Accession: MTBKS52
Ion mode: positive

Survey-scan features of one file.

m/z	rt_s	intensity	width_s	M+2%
165.997	939	3.5e1	14	-
284.917	939	2.9e1	8	-
658.629	939	2.5e1	6	-
100.961	939	2.2e1	5	-
656.431	939	2.1e1	3	-
497.498	939	1.9e1	5	-
167.990	939	1.5e1	6	-
645.627	939	1.2e1	6	-
524.526	939	4.4e1	8	-
583.425	939	3.7e1	5	-
666.692	939	2.2e1	7	-
607.618	939	2.0e1	4	-
589.557	939	1.8e1	5	-
665.692	939	1.7e1	4	-
535.508	939	1.7e1	4	-
668.642	939	1.5e1	7	-
456.465	939	1.2e1	6	-
526.541	940	3.4e1	3	-
498.509	940	3.0e1	9	-
686.652	940	2.1e1	9	-
657.419	940	1.1e1	5	-
223.993	940	4.3e1	28	-
568.586	940	4.2e1	11	-
582.601	940	3.9e1	12	-
644.612	940	2.3e1	8	-
628.591	940	2.2e1	5	-
509.496	940	1.3e1	2	-
136.027	940	1.2e1	5	-
159.979	940	1.0e1	7	-
636.648	941	4.2e1	7	-
660.650	941	3.2e1	4	-
560.531	941	3.1e1	7	-
662.664	941	3.1e1	5	-
688.671	941	2.0e1	4	-
429.416	941	1.9e1	4	-
631.608	941	1.6e1	4	-
422.309	941	1.6e1	3	-
559.509	941	1.1e1	5	-
618.605	941	4.7e1	8	-
182.193	941	2.6e1	9	-
623.639	941	2.1e1	6	-
556.583	941	2.1e1	6	-
527.549	941	1.2e1	4	-
522.509	942	4.8e1	12	-
678.696	942	2.8e1	3	-
241.886	942	2.6e1	4	-
494.470	942	2.5e1	12	-
182.198	942	2.4e1	10	-
511.519	942	2.1e1	9	-
525.523	942	1.9e1	10	-
609.618	942	1.9e1	4	-
494.811	942	1.2e1	4	-
567.579	942	4.2e1	9	-
646.647	942	3.5e1	5	-
579.582	942	3.0e1	4	-
532.495	942	2.1e1	11	-
495.483	942	2.0e1	5	-
570.615	942	1.8e1	8	-
622.633	943	4.7e1	11	-
588.557	943	4.1e1	16	-
563.541	943	3.3e1	6	-
637.651	943	2.8e1	6	-
652.668	943	2.8e1	7	-
676.693	943	2.7e1	4	-
101.011	943	2.4e1	19	-
542.574	943	2.3e1	6	-
649.646	943	2.2e1	3	-
964.613	943	2.0e1	6	-
519.469	943	1.3e1	4	-
335.278	943	1.3e1	5	-
530.484	943	9.8e0	5	-
113.968	943	3.9e1	12	-
510.506	943	3.8e1	15	-
617.591	943	2.2e1	6	-
575.539	943	2.2e1	5	-
158.972	943	2.1e1	4	-
598.639	943	1.7e1	5	-
487.764	943	1.6e1	3	-
509.485	943	1.6e1	3	-
528.408	943	1.4e1	6	-
429.324	943	1.3e1	6	-
604.597	944	4.9e1	5	-
630.599	944	3.5e1	12	-
603.566	944	2.9e1	3	-
607.608	944	2.3e1	4	-
114.015	944	2.0e1	5	-
684.643	944	2.0e1	4	-
712.687	944	1.8e1	4	-
480.459	944	1.7e1	4	-
632.617	944	3.9e1	5	-
138.983	944	2.6e1	8	-
927.232	944	2.3e1	3	-
569.577	944	1.8e1	5	-
935.634	944	1.6e1	6	-
545.480	944	1.3e1	5	-
485.775	944	1.2e1	4	-
109.523	944	9.8e0	4	-
644.624	945	2.9e1	4	-
647.640	945	2.0e1	7	-
718.698	945	1.6e1	8	-
114.019	945	1.3e1	7	-
224.989	945	1.1e1	3	-
648.649	945	3.9e1	12	-
954.575	945	2.1e1	7	-
558.498	945	2.0e1	4	-
700.684	945	1.5e1	5	-
680.700	945	1.4e1	6	-
493.461	945	1.2e1	4	-
604.585	946	4.9e1	11	-
601.429	946	4.5e1	6	-
574.537	946	4.1e1	5	-
485.268	946	3.1e1	5	-
678.695	946	2.7e1	5	-
482.458	946	2.6e1	3	-
611.638	946	2.1e1	4	-
716.683	946	1.5e1	5	-
675.657	946	1.4e1	4	-
860.531	946	1.3e1	8	-
616.595	946	3.3e1	5	-
546.511	946	2.8e1	5	-
626.562	946	1.5e1	4	-
841.550	946	1.2e1	4	-
156.996	946	1.0e1	6	-
650.666	947	4.2e1	5	-
593.588	947	3.7e1	13	-
953.570	947	3.2e1	5	-
614.574	947	2.7e1	6	-
506.472	947	2.6e1	12	-
541.560	947	2.4e1	9	-
357.274	947	2.3e1	3	-
625.658	947	2.1e1	5	-
587.545	947	2.0e1	7	-
529.409	947	1.6e1	5	-
507.463	947	1.5e1	9	-
618.596	947	4.0e1	4	-
616.585	947	3.4e1	5	-
555.583	947	2.6e1	4	-
970.613	947	2.3e1	8	-
572.512	947	2.1e1	5	-
677.686	947	2.1e1	7	-
782.578	947	1.9e1	5	-
544.499	947	1.7e1	7	-
486.508	947	1.3e1	6	-
664.466	947	1.0e1	3	-
975.583	948	4.7e1	5	-
634.638	948	4.6e1	8	-
352.197	948	3.9e1	5	-
662.656	948	3.5e1	4	-
608.440	948	3.1e1	3	-
496.496	948	2.8e1	9	-
672.648	948	2.7e1	8	-
637.400	948	2.1e1	4	-
617.600	948	1.7e1	4	-
963.636	948	1.3e1	4	-
524.526	948	4.7e1	8	-
610.626	948	4.1e1	8	-
563.545	948	3.6e1	4	-
927.252	948	2.2e1	4	-
584.623	948	1.7e1	11	-
645.613	948	1.7e1	5	-
691.508	948	1.4e1	5	-
574.531	949	4.3e1	5	-
534.510	949	4.1e1	6	-
588.556	949	3.8e1	3	-
573.513	949	3.5e1	5	-
498.500	949	2.7e1	3	-
623.634	949	2.7e1	5	-
577.561	949	2.6e1	6	-
633.626	949	2.5e1	5	-
115.967	949	1.8e1	14	-
445.317	949	1.4e1	3	-
620.612	949	5.1e1	7	-
647.638	949	3.1e1	3	-
678.705	949	2.6e1	6	-
485.271	949	2.3e1	4	-
758.562	949	2.2e1	4	-
621.629	949	2.2e1	5	-
700.662	949	1.7e1	4	-
667.715	949	1.1e1	4	-
630.600	950	3.5e1	5	-
284.920	950	2.9e1	4	-
658.627	950	2.9e1	8	-
520.493	950	2.8e1	10	-
633.613	950	2.2e1	4	-
692.713	950	1.8e1	5	-
607.604	950	3.3e1	14	-
102.131	950	2.2e1	18	-
582.603	951	4.7e1	10	-
565.550	951	3.1e1	13	-
549.511	951	2.3e1	5	-
511.505	951	1.6e1	10	-
519.481	951	1.5e1	5	-
691.703	951	1.4e1	9	-
635.639	951	3.5e1	4	-
101.510	951	2.3e1	16	-
663.664	951	1.8e1	5	-
726.689	951	1.4e1	6	-
632.621	952	5.3e1	9	-
357.269	952	2.6e1	2	-
711.478	952	2.5e1	4	-
539.533	952	2.4e1	6	-
569.597	952	2.1e1	8	-
528.559	952	2.0e1	4	-
514.542	952	1.8e1	8	-
660.655	952	3.7e1	5	-
664.678	952	3.2e1	4	-
401.295	952	2.6e1	14	-
611.642	952	2.4e1	8	-
642.602	952	2.3e1	3	-
688.671	952	2.2e1	9	-
631.602	952	2.1e1	8	-
1091.686	952	1.7e1	3	-
689.680	952	1.7e1	5	-
698.669	952	1.6e1	5	-
138.979	952	1.5e1	6	-
737.500	952	1.1e1	4	-
243.891	953	3.7e1	10	-
933.642	953	3.4e1	5	-
567.573	953	3.1e1	7	-
553.550	953	2.8e1	10	-
508.485	953	2.8e1	5	-
558.515	953	2.1e1	3	-
518.470	953	2.0e1	8	-
649.426	953	1.8e1	3	-
706.723	953	1.5e1	4	-
673.674	953	1.1e1	4	-
651.432	953	1.1e1	4	-
604.590	953	4.9e1	6	-
574.542	953	4.1e1	8	-
556.592	953	2.3e1	4	-
583.604	953	2.3e1	9	-
245.887	953	2.2e1	5	-
649.660	953	1.8e1	5	-
341.929	953	1.3e1	4	-
632.424	953	1.3e1	2	-
527.445	953	1.1e1	4	-
146.986	954	3.0e1	6	-
556.582	954	2.3e1	6	-
142.995	954	2.3e1	4	-
634.430	954	2.2e1	4	-
702.692	954	1.7e1	4	-
217.112	954	1.5e1	5	-
101.507	954	1.5e1	5	-
548.524	954	4.2e1	10	-
565.563	954	3.3e1	6	-
560.528	954	3.2e1	7	-
182.195	954	2.9e1	5	-
616.430	954	2.9e1	5	-
181.130	954	2.9e1	3	-
145.957	954	2.3e1	7	-
690.705	954	2.0e1	5	-
492.464	954	1.7e1	5	-
598.637	954	1.6e1	4	-
568.592	955	4.8e1	9	-
652.666	955	3.3e1	4	-
419.309	955	3.1e1	5	-
603.569	955	2.4e1	4	-
241.891	955	2.3e1	4	-
498.516	955	2.1e1	9	-
170.104	955	1.1e1	4	-
660.645	955	3.8e1	3	-
498.507	955	3.2e1	9	-
583.613	955	2.5e1	3	-
383.315	955	1.9e1	3	-
509.500	955	1.8e1	5	-
635.639	956	2.7e1	3	-
158.966	956	2.3e1	6	-
445.322	956	1.7e1	3	-
545.486	956	1.2e1	5	-
548.520	956	4.1e1	6	-
524.521	956	3.9e1	15	-
652.684	956	2.7e1	3	-
575.545	956	2.5e1	10	-
407.339	956	2.3e1	4	-
533.487	956	1.9e1	3	-
661.440	956	1.8e1	5	-
186.959	956	1.7e1	4	-
300.901	956	1.6e1	6	-
512.517	957	3.7e1	9	-
591.566	957	3.3e1	3	-
774.529	957	2.8e1	8	-
678.693	957	2.8e1	9	-
572.526	957	2.6e1	3	-
113.969	957	2.2e1	11	-
504.463	957	1.8e1	3	-
136.027	957	1.4e1	2	-
165.999	957	1.3e1	6	-
536.524	957	5.1e1	39	-
581.596	957	3.5e1	10	-
575.531	957	2.9e1	3	-
623.629	957	2.9e1	3	-
523.372	957	2.6e1	5	-
542.570	957	2.4e1	12	-
633.622	957	2.4e1	6	-
103.964	957	1.5e1	5	-
510.514	958	3.1e1	3	-
539.543	958	2.9e1	15	-
546.511	958	2.6e1	7	-
651.670	958	2.0e1	8	-
700.704	958	1.5e1	5	-
659.639	958	1.4e1	4	-
676.693	958	3.3e1	10	-
586.546	958	3.0e1	4	-
666.695	958	2.5e1	3	-
673.651	958	1.7e1	5	-
526.540	959	4.6e1	19	-
690.688	959	3.0e1	10	-
628.581	959	3.0e1	4	-
577.559	959	3.0e1	5	-
625.651	959	2.2e1	3	-
715.205	959	2.1e1	5	-
391.291	959	2.1e1	5	-
610.632	959	5.0e1	17	-
660.655	959	3.7e1	10	-
595.602	959	3.4e1	13	-
665.686	959	2.1e1	9	-
514.535	959	1.9e1	4	-
415.227	959	1.4e1	5	-
424.368	959	1.2e1	3	-
451.292	960	4.7e1	4	-
646.640	960	4.6e1	11	-
658.638	960	3.0e1	13	-
673.427	960	2.9e1	4	-
569.588	960	2.3e1	4	-
583.425	960	2.3e1	5	-
535.514	960	1.7e1	4	-
644.608	960	3.7e1	4	-
632.429	960	2.6e1	5	-
670.634	960	2.2e1	5	-
468.437	960	1.3e1	4	-
250.184	961	3.3e1	3	-
611.634	961	2.5e1	4	-
651.425	961	1.8e1	5	-
667.418	961	1.8e1	5	-
651.686	961	1.7e1	3	-
681.688	961	1.3e1	5	-
495.456	961	1.0e1	5	-
602.573	961	5.2e1	10	-
640.621	961	2.8e1	3	-
706.718	961	2.2e1	4	-
526.434	961	1.2e1	3	-
937.600	962	4.7e1	12	-
186.983	962	3.5e1	4	-
546.501	962	3.1e1	8	-
182.197	962	2.8e1	5	-
561.528	962	2.1e1	3	-
690.705	962	2.0e1	7	-
680.708	962	1.9e1	9	-
619.612	963	5.1e1	11	-
389.272	963	4.1e1	3	-
549.521	963	3.3e1	13	-
674.657	963	3.0e1	5	-
520.491	963	2.9e1	9	-
563.533	963	2.5e1	4	-
656.616	963	2.3e1	10	-
284.914	963	2.2e1	6	-
617.586	963	2.2e1	8	-
700.675	963	2.1e1	6	-
452.403	963	1.5e1	7	-
659.650	963	1.5e1	6	-
484.389	963	1.3e1	6	-
934.636	963	1.0e1	3	-
554.569	963	5.1e1	19	-
632.611	963	4.2e1	6	-
222.151	963	3.1e1	2	-
589.558	963	2.4e1	4	-
506.469	963	2.2e1	4	-
677.678	963	1.9e1	6	-
415.305	963	1.8e1	5	-
702.696	963	1.7e1	7	-
659.628	963	1.7e1	5	-
528.565	963	1.6e1	4	-
581.586	964	3.3e1	3	-
113.016	964	2.6e1	5	-
556.584	964	2.3e1	7	-
716.700	964	1.6e1	6	-
200.166	964	1.6e1	4	-
355.299	964	1.4e1	4	-
470.477	964	1.3e1	7	-
607.597	964	3.5e1	6	-
553.562	964	2.8e1	8	-
642.593	964	2.7e1	6	-
932.629	964	2.2e1	6	-
527.544	964	1.9e1	6	-
140.967	964	1.6e1	7	-
519.480	964	1.5e1	6	-
622.633	965	4.8e1	9	-
554.578	965	4.4e1	4	-
624.646	965	4.3e1	18	-
688.677	965	2.9e1	5	-
508.496	965	2.7e1	4	-
647.633	965	2.6e1	5	-
671.642	965	1.6e1	5	-
158.967	965	1.6e1	8	-
534.507	965	3.3e1	23	-
555.569	965	3.0e1	2	-
804.558	965	2.9e1	7	97
572.519	965	2.7e1	5	-
512.528	965	2.4e1	9	-
545.491	965	1.8e1	4	-
